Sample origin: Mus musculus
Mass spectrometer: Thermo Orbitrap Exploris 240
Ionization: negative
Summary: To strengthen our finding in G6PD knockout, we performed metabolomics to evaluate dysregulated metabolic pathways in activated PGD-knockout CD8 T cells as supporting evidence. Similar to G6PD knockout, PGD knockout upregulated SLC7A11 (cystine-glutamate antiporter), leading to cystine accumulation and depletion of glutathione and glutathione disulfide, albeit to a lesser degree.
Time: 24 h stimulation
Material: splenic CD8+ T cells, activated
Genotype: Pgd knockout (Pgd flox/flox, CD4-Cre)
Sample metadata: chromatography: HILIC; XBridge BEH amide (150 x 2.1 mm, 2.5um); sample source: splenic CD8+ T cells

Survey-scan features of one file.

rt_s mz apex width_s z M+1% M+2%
946 305.023 9.1e7 25 1 9 1
946 387.025 7.5e7 23 1 11 -
946 223.020 5.4e7 20 1 6 -
946 469.029 4.0e7 22 - - -
946 345.014 1.9e7 35 1 9 -
946 263.013 1.3e7 38 - - -
946 427.018 1.1e7 31 - - -
946 410.986 9.3e6 36 - - -
946 492.990 8.3e6 33 1 11 3
946 552.036 2.9e6 21 1 25 -
946 127.001 2.4e6 24 - - -
946 696.990 1.8e6 29 - - -
946 926.968 1.4e6 23 - - -
946 553.988 1.2e6 25 1 13 -
946 594.990 1.1e6 24 1 15 -
946 606.971 1.1e6 28 2 37 -
947 181.010 7.6e6 12 - - -
947 509.022 6.1e6 28 1 11 3
947 680.958 2.3e6 32 1 16 -
947 797.042 2.2e6 18 - - -
947 614.986 2.1e6 33 - - -
947 778.993 1.3e6 26 - - -
947 903.007 2.1e6 18 1 26 8
947 591.025 1.6e6 26 1 18 -
947 227.693 1.1e6 10 - - -
948 633.036 1.0e7 19 1 16 4
948 656.997 7.1e6 24 1 15 4
948 715.039 5.4e6 18 1 19 6
948 739.001 5.0e6 22 1 21 -
948 141.014 3.2e6 9 - - -
948 668.978 2.4e6 21 2 40 -
948 697.999 1.9e6 18 - - -
948 709.979 1.8e6 20 1 17 -
948 750.981 1.3e6 19 2 50 -
948 780.002 1.2e6 16 2 55 -
948 791.983 1.2e6 17 - - -
948 985.010 9.9e5 17 1 29 10
948 141.023 9.3e5 7 - - -
948 879.046 8.8e5 18 1 31 11
949 551.032 2.0e7 21 - - -
